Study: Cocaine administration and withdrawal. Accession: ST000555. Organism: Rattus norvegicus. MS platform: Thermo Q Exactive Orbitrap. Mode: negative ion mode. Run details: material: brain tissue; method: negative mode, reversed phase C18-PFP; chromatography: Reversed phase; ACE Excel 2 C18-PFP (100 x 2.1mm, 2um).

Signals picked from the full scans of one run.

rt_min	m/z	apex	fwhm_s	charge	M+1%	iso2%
2.90	518.1	8.8e3	3	-	-	-
2.90	870.3	8.6e3	2	-	-	-
2.90	659.9	8.0e3	3	-	-	-
2.90	929.9	7.8e3	2	1	45	-
2.90	497.0	7.5e3	2	-	-	-
2.90	282.0	7.4e3	4	-	-	-
2.90	596.1	5.9e3	4	-	-	-
2.90	910.6	5.6e3	6	1	71	-
2.90	997.1	5.6e3	4	-	-	-
2.90	455.2	5.6e3	3	-	-	-
2.90	858.9	2.6e4	2	-	-	-
2.90	839.0	2.4e4	2	1	80	-
2.90	330.2	1.8e4	2	1	31	-
2.90	905.2	1.6e4	2	1	41	-
2.90	895.1	1.5e4	2	-	-	-
2.90	748.5	1.4e4	2	-	-	-
2.90	862.8	1.3e4	2	1	49	-
2.90	329.4	1.1e4	2	-	-	-
2.90	439.1	9.5e3	3	1	44	-
2.90	657.9	8.2e3	3	-	-	-
2.90	281.3	7.4e3	4	-	-	-
2.90	318.3	7.1e3	5	-	-	-
2.90	635.2	7.0e3	2	-	-	-
2.90	804.6	7.0e3	2	-	-	-
2.90	861.1	7.0e3	3	1	55	-
2.90	674.4	6.6e3	3	-	-	-
2.90	976.0	6.5e3	2	-	-	-
2.90	916.9	6.2e3	3	-	-	-
2.90	337.3	6.1e3	5	-	-	-
2.90	332.1	6.1e3	3	-	-	-
2.90	430.2	5.7e3	2	-	-	-
2.90	834.3	5.6e3	3	-	-	-
2.90	707.2	5.6e3	4	-	-	-
2.91	622.1	3.5e4	2	1	44	23
2.91	841.0	3.1e4	3	1	67	-
2.91	842.9	2.9e4	2	1	38	-
2.91	639.9	2.5e4	2	1	42	-
2.91	641.9	2.2e4	2	1	40	28
2.91	838.9	1.9e4	2	-	-	-
2.91	749.1	1.6e4	2	-	-	-
2.91	258.2	1.4e4	2	1	10	-
2.91	826.0	1.2e4	2	1	41	-
2.91	971.0	1.0e4	2	-	-	-
2.91	717.7	8.3e3	2	-	-	-
2.91	914.7	8.3e3	3	-	-	-
2.91	984.3	8.0e3	3	-	-	-
2.91	780.1	7.5e3	4	-	-	-
2.91	860.7	7.1e3	3	-	-	-
2.91	961.9	7.0e3	2	-	-	-
2.91	532.3	7.0e3	2	-	-	-
2.91	998.9	6.9e3	3	-	-	-
2.91	847.5	6.8e3	3	-	-	-
2.91	854.0	6.7e3	2	-	-	-
2.91	857.8	6.6e3	3	-	-	-
2.91	236.1	6.4e3	2	-	-	-
2.91	151.1	5.9e3	3	-	-	-
2.91	890.8	5.6e3	3	-	-	-
2.92	302.2	2.5e4	2	1	17	-
2.92	642.0	2.2e4	2	1	39	-
2.92	933.7	1.7e4	2	-	-	-
2.92	183.1	1.6e4	2	-	-	-
2.92	636.3	1.3e4	2	-	-	-
2.92	960.2	1.2e4	3	1	43	-
2.92	927.7	1.0e4	4	-	-	-
2.92	256.2	1.0e4	3	-	-	-
2.92	637.4	8.9e3	3	-	-	-
2.92	97.0	7.4e3	2	-	-	-
2.92	437.2	7.3e3	4	-	-	-
2.92	536.3	6.8e3	2	-	-	-
2.92	572.8	6.8e3	3	-	-	-
2.92	914.1	6.1e3	4	-	-	-
2.92	596.6	6.1e3	4	-	-	-
2.92	625.1	6.0e3	2	-	-	-
2.92	945.1	5.7e3	4	-	-	-
2.92	498.1	5.7e3	3	-	-	-
2.92	873.9	5.7e3	5	-	-	-
2.92	912.0	5.4e3	4	-	-	-
2.92	615.1	1.5e4	2	-	-	-
2.92	958.8	1.4e4	3	-	-	-
2.92	438.2	1.1e4	3	-	-	-
2.92	804.0	9.9e3	4	1	48	-
2.92	988.0	9.0e3	2	-	-	-
2.92	383.2	8.0e3	2	-	-	-
2.92	428.2	7.6e3	4	-	-	-
2.92	309.0	6.7e3	3	-	-	-
2.92	638.2	6.2e3	5	-	-	-
2.92	806.1	6.0e3	6	-	-	-
2.92	694.8	5.5e3	2	-	-	-
2.92	275.1	5.5e3	2	-	-	-
2.92	339.2	5.4e3	2	-	-	-
2.93	445.9	2.8e4	2	1	21	-
2.93	849.6	2.3e4	3	1	21	-
2.93	583.1	2.2e4	2	1	38	-
2.93	558.7	2.1e4	2	-	-	-
2.93	581.0	2.0e4	2	-	-	-
2.93	582.0	1.3e4	3	-	-	-
2.93	735.0	1.2e4	2	-	-	-
2.93	781.2	1.1e4	2	1	58	-
2.93	801.9	1.0e4	3	-	-	-
2.93	785.2	9.2e3	3	1	69	-
2.93	343.2	8.3e3	3	-	-	-
2.93	932.6	7.6e3	2	-	-	-
2.93	868.4	6.9e3	3	-	-	-
2.93	982.4	6.3e3	6	1	80	-
2.93	394.2	6.3e3	2	-	-	-
2.93	866.0	6.1e3	3	-	-	-
2.93	910.2	5.5e3	2	-	-	-
2.94	783.1	3.5e4	2	-	-	-
2.94	605.3	3.5e4	2	-	-	-
2.94	270.1	2.9e4	5	-	-	-
2.94	900.0	2.7e4	2	1	39	14
2.94	660.8	1.5e4	5	1	34	-
2.94	466.1	1.2e4	2	1	29	-
2.94	585.2	1.1e4	3	-	-	-
2.94	272.1	1.1e4	3	1	30	-
2.94	908.8	1.0e4	2	-	-	-
2.94	733.9	9.5e3	2	-	-	-
2.94	965.9	8.3e3	5	1	67	-
2.94	920.0	8.0e3	2	1	56	-
2.94	560.2	6.9e3	3	-	-	-
2.94	756.2	6.8e3	3	-	-	-
2.94	981.9	6.5e3	3	-	-	-
2.94	968.0	5.9e3	3	1	54	-
2.95	991.7	3.4e4	4	1	29	-
2.95	731.7	2.1e4	3	1	42	-
2.95	628.2	9.1e3	2	1	61	-
2.95	559.4	7.5e3	5	-	-	-
2.95	293.2	6.8e3	3	-	-	-
2.95	835.9	6.5e3	6	-	-	-
2.95	964.9	5.5e3	10	-	-	-
2.95	654.2	7.7e3	3	-	-	-
2.95	834.3	7.0e3	2	-	-	-
2.95	988.8	6.8e3	3	-	-	-
2.96	888.7	3.0e4	3	1	41	-
2.96	747.2	1.5e4	4	1	49	-
2.96	729.1	6.1e3	3	-	-	-
2.96	922.2	5.6e3	3	-	-	-
2.97	381.9	2.0e4	4	-	-	-
2.97	384.1	8.0e3	3	-	-	-
2.97	786.1	6.8e3	2	1	57	-
2.98	601.9	1.2e4	2	1	48	-
2.98	765.0	9.9e3	3	1	49	-
2.98	603.9	9.3e3	2	-	-	-
2.98	458.2	9.0e3	5	1	28	-
2.98	764.3	7.6e3	3	-	-	-
2.98	667.0	6.5e3	2	-	-	-
2.98	302.2	5.5e3	2	-	-	-
2.98	766.9	1.2e4	3	1	45	-
2.98	882.4	6.6e3	4	1	67	-
2.98	312.1	5.6e3	2	-	-	-
3.00	760.2	9.5e3	4	-	-	-
3.00	642.5	8.6e3	2	1	46	-
3.00	424.2	6.4e3	3	-	-	-
3.01	737.9	3.3e4	2	1	26	-
3.01	704.9	1.2e4	3	1	65	22
3.01	759.3	1.1e4	3	-	-	-
3.01	773.0	3.7e4	3	1	54	-
3.01	775.2	1.9e4	2	1	40	-
3.01	287.0	1.7e4	2	-	-	-
3.01	271.1	1.6e4	2	-	-	-
3.01	241.1	1.3e4	5	-	-	-
3.01	848.9	1.2e4	2	-	-	-
3.01	557.2	1.1e4	1	-	-	-
3.01	411.2	7.5e3	5	1	34	-
3.01	242.2	6.4e3	3	-	-	-
3.02	528.3	2.9e4	2	1	20	-
3.02	770.4	1.9e4	3	1	30	-
3.02	903.8	1.1e4	3	-	-	-
3.02	656.2	9.0e3	2	-	-	-
3.02	574.1	6.7e3	3	-	-	-
3.02	848.0	6.2e3	3	-	-	-
3.02	836.9	5.6e3	2	-	-	-
3.03	350.1	2.8e4	2	1	27	-
3.03	726.1	2.4e4	2	1	37	-
3.03	471.2	1.8e4	2	1	43	27
3.03	397.1	1.8e4	4	-	-	-
3.03	795.1	1.0e4	3	1	53	-
3.03	961.0	8.4e3	2	1	86	-
3.03	846.7	6.9e3	3	-	-	-
3.03	820.8	5.7e3	2	-	-	-
3.04	253.2	1.7e4	2	-	-	-
3.04	465.2	1.0e4	2	1	40	30
3.04	921.2	9.0e3	2	-	-	-
3.04	338.4	7.9e3	2	-	-	-
3.06	507.4	6.8e3	3	-	-	-
3.07	373.1	2.4e4	2	1	24	-
3.07	241.1	1.4e4	2	-	-	-
3.07	981.1	1.1e4	3	-	-	-
3.07	314.2	8.7e3	2	1	36	-
3.07	891.0	7.3e3	4	1	79	-
3.08	969.9	3.2e4	2	-	-	-
3.08	283.1	3.0e4	2	1	25	25
3.08	981.7	1.8e4	2	1	23	-
3.08	971.8	8.1e3	2	-	-	-
3.08	585.4	5.8e3	4	-	-	-
3.08	879.9	1.1e4	4	-	-	-
3.08	639.0	9.3e3	2	1	47	-
3.08	980.8	8.5e3	4	-	-	-
3.08	603.4	8.1e3	2	-	-	-
3.08	305.2	7.0e3	2	-	-	-
3.08	442.2	6.8e3	2	-	-	-
3.08	349.0	6.1e3	3	-	-	-
3.09	224.1	1.1e4	3	-	-	-
3.09	988.6	6.8e3	3	-	-	-
3.11	472.3	8.1e3	5	-	-	-
3.12	327.5	1.1e4	3	-	-	-
3.12	814.3	5.6e3	4	-	-	-
3.13	322.1	1.4e4	2	1	19	-
3.13	803.0	1.1e4	2	1	61	-
3.13	793.9	7.4e3	5	-	-	-
3.13	789.8	6.1e3	2	1	62	-
3.13	468.5	5.7e3	2	-	-	-
3.13	977.0	5.5e3	5	1	38	-
3.14	229.2	1.6e4	2	1	24	-
3.14	999.6	1.5e4	3	-	-	-
3.14	627.9	1.4e4	2	1	57	-
3.14	629.7	1.3e4	2	-	-	-
3.14	750.0	1.1e4	4	-	-	-
3.14	385.2	6.5e3	2	1	34	-
3.14	791.9	6.3e3	4	-	-	-
3.14	769.8	6.2e3	4	1	72	-
3.14	627.1	6.2e3	3	-	-	-
3.14	787.3	6.1e3	4	-	-	-
3.14	300.2	5.8e3	3	-	-	-
3.14	470.5	5.7e3	3	-	-	-
3.14	511.0	3.6e4	3	1	27	-
3.14	773.8	2.7e4	2	1	40	-
3.14	996.8	2.5e4	2	1	71	-
3.14	775.8	2.2e4	3	1	52	-
3.14	756.0	1.9e4	2	1	50	26
3.14	225.1	1.5e4	3	-	-	-
3.14	771.8	1.2e4	2	1	49	-
3.14	751.2	1.2e4	2	-	-	-
3.14	630.6	9.5e3	4	1	56	-
3.14	513.4	7.8e3	2	-	-	-
3.14	448.3	6.3e3	3	1	43	-
3.14	749.5	6.3e3	4	-	-	-
3.14	928.1	6.0e3	4	-	-	-
3.14	235.2	5.5e3	3	-	-	-
3.14	743.3	5.5e3	4	1	38	-
3.15	994.8	1.7e4	2	-	-	-
3.15	793.0	9.0e3	2	-	-	-
3.15	794.9	8.8e3	2	1	62	-
3.15	632.6	8.7e3	4	-	-	-
3.15	858.6	8.4e3	2	1	45	-
3.15	861.3	6.4e3	2	-	-	-
3.15	959.6	6.1e3	2	1	46	-
3.15	592.6	5.7e3	5	-	-	-
3.15	669.6	5.5e3	3	-	-	-
3.16	527.0	1.2e4	3	-	-	-
3.16	328.0	9.0e3	5	-	-	-
3.16	302.0	6.3e3	3	-	-	-
3.17	326.0	9.9e3	5	-	-	-
3.17	354.2	7.7e3	5	-	-	-
3.19	431.3	1.1e4	2	1	25	-
3.19	605.1	7.7e3	3	-	-	-
3.19	881.8	5.5e3	7	1	59	-
3.20	871.1	7.1e3	3	1	54	-
3.20	223.2	5.9e3	4	-	-	-
3.22	988.3	5.9e3	5	-	-	-
3.22	974.9	1.3e4	3	-	-	-
3.23	158.1	1.2e4	2	-	-	-
3.23	285.2	9.1e3	3	-	-	-
3.24	488.2	1.0e4	2	1	47	-
3.24	951.7	5.9e3	5	-	-	-
3.25	965.8	8.0e3	2	-	-	-
3.25	938.6	5.8e3	4	-	-	-
3.26	391.3	8.5e3	5	1	31	-
3.26	403.2	7.9e3	2	-	-	-
3.26	962.6	7.3e3	3	-	-	-
3.27	963.7	8.4e3	4	1	69	-
3.27	844.5	6.4e3	4	-	-	-
3.27	931.4	5.9e3	6	-	-	-
3.28	359.2	7.1e3	2	-	-	-
3.28	944.4	6.2e3	7	1	49	-
3.28	174.1	5.6e3	2	-	-	-
3.29	801.1	2.4e4	2	1	31	-
3.29	390.3	7.9e3	3	-	-	-
3.29	909.8	6.2e3	3	-	-	-
3.29	943.6	5.5e3	4	-	-	-
3.30	812.0	7.3e3	3	1	27	-
3.30	197.0	8.0e3	6	-	-	-
3.31	322.2	8.8e3	2	-	-	-
3.32	787.5	6.2e3	3	-	-	-
3.34	476.2	1.3e4	2	1	29	-
3.34	243.2	1.0e4	2	-	-	-
3.34	240.1	8.0e3	2	-	-	-
3.34	986.5	6.4e3	6	-	-	-
3.35	987.3	7.5e3	4	-	-	-
3.36	995.8	7.8e3	3	-	-	-
3.37	304.1	2.6e4	2	1	18	-
3.37	867.6	1.3e4	2	-	-	-
3.37	405.2	8.6e3	3	1	33	-
3.37	326.2	5.8e3	2	1	36	26
3.37	350.2	2.9e4	2	1	20	8
3.37	372.2	7.3e3	2	-	-	-
3.37	578.4	7.0e3	2	-	-	-
3.37	553.1	6.9e3	2	-	-	-
3.37	597.5	6.4e3	4	-	-	-
3.37	493.4	6.3e3	3	1	44	-
3.38	796.7	1.2e4	4	1	40	-
3.38	879.4	9.9e3	2	-	-	-
3.39	935.2	2.4e4	3	1	40	-
3.39	431.2	2.0e4	2	1	30	-
3.39	292.1	1.4e4	2	1	18	12
3.39	930.4	7.1e3	4	-	-	-
3.40	190.0	3.7e4	2	1	13	-
3.40	460.3	1.2e4	2	1	43	14
3.40	935.7	9.3e3	6	-	-	-
3.40	946.7	6.1e3	10	-	-	-
3.41	322.2	1.3e4	2	1	20	-
3.41	946.0	8.0e3	4	-	-	-
3.41	633.5	1.1e4	6	-	-	-
3.41	605.1	1.0e4	3	1	41	-
3.41	488.3	9.7e3	2	1	29	-
3.41	815.5	5.9e3	3	-	-	-
3.42	815.0	9.8e3	2	1	44	-
3.42	932.7	7.2e3	2	-	-	-
3.43	818.6	1.1e4	3	-	-	-
3.45	774.1	2.9e4	3	1	26	-
3.45	281.2	1.5e4	3	1	27	-
3.45	324.3	1.3e4	2	1	24	-
3.45	752.5	8.0e3	4	-	-	-
3.46	634.6	1.1e4	3	1	47	-
3.46	619.2	9.4e3	3	-	-	-
3.46	750.0	5.4e3	4	-	-	-
3.46	936.5	3.4e4	2	-	-	-
3.46	925.7	2.5e4	4	-	-	-
3.46	851.4	2.3e4	3	1	13	-
3.46	906.1	2.3e4	3	1	46	-
3.46	381.2	1.3e4	3	1	25	-
3.46	947.8	1.1e4	2	-	-	-
3.46	908.2	1.1e4	3	1	28	-
3.46	989.6	9.9e3	3	1	83	-
3.46	809.6	8.5e3	3	-	-	-
3.46	939.0	7.6e3	4	-	-	-
3.46	944.0	7.3e3	4	-	-	-
3.46	577.4	7.3e3	3	-	-	-
3.46	862.2	7.1e3	4	-	-	-
3.46	861.5	6.5e3	4	-	-	-
3.46	968.2	6.3e3	7	-	-	-
3.47	659.8	3.2e4	3	-	-	-
3.47	924.9	1.5e4	3	-	-	-
3.48	894.3	3.3e4	4	-	-	-
3.48	850.7	2.4e4	3	-	-	-
3.48	979.1	6.7e3	3	-	-	-
3.49	386.3	1.2e4	2	1	38	-
3.49	759.4	9.2e3	3	-	-	-
3.49	939.7	5.7e3	5	-	-	-
3.50	792.0	1.5e4	3	-	-	-
3.50	759.0	9.7e3	3	1	44	-
3.50	431.4	5.9e3	2	-	-	-
3.50	993.8	5.7e3	3	-	-	-
3.51	798.9	1.6e4	2	-	-	-
3.51	328.3	6.3e3	3	-	-	-
3.51	323.2	6.1e3	3	-	-	-
3.52	195.1	1.1e4	4	1	15	-
3.52	778.0	7.9e3	2	-	-	-
3.52	622.3	6.5e3	2	-	-	-
3.52	239.0	5.9e3	3	-	-	-
3.53	578.5	3.2e4	2	1	28	-
3.53	724.0	1.1e4	3	-	-	-
3.53	372.2	6.6e3	3	-	-	-
3.54	679.5	2.1e4	3	1	28	-
3.54	708.4	1.8e4	3	1	32	-
3.54	873.2	1.4e4	4	-	-	-
3.54	207.2	1.0e4	2	1	17	-
3.54	415.2	7.5e3	4	-	-	-
3.54	654.4	6.3e3	3	-	-	-
3.55	375.1	1.1e4	3	1	33	-
3.55	709.0	9.8e3	4	-	-	-
3.55	739.2	7.0e3	3	-	-	-
3.55	872.6	1.2e4	4	-	-	-
3.55	360.1	7.6e3	2	1	22	-
3.56	900.6	1.3e4	2	1	67	-
3.56	770.0	6.1e3	3	-	-	-
3.57	344.2	5.9e3	3	-	-	-
3.58	903.4	8.7e3	4	-	-	-
3.58	677.2	6.3e3	2	-	-	-
3.59	598.3	2.9e4	2	-	-	-
3.59	997.6	1.9e4	2	-	-	-
3.59	755.9	1.3e4	2	-	-	-
3.60	892.8	6.9e3	4	1	55	-
3.61	974.1	8.6e3	2	1	30	-
3.62	527.1	2.4e4	2	1	32	9
3.62	487.4	1.9e4	2	1	37	-
3.62	457.2	1.0e4	2	1	40	18
3.62	473.4	9.2e3	2	1	49	-
3.62	489.4	8.8e3	2	-	-	-
3.62	345.2	5.7e3	2	-	-	-
3.63	512.5	1.1e4	3	-	-	-
3.63	865.0	1.1e4	4	1	56	-
3.63	885.6	7.6e3	3	1	57	-
3.64	816.2	1.3e4	3	1	34	-
3.64	777.5	1.2e4	2	-	-	-
3.64	794.8	9.5e3	4	-	-	-
3.65	899.8	9.7e3	3	-	-	-
3.65	816.5	8.2e3	4	1	53	-
3.65	796.2	7.2e3	3	-	-	-
3.65	983.7	5.6e3	3	-	-	-
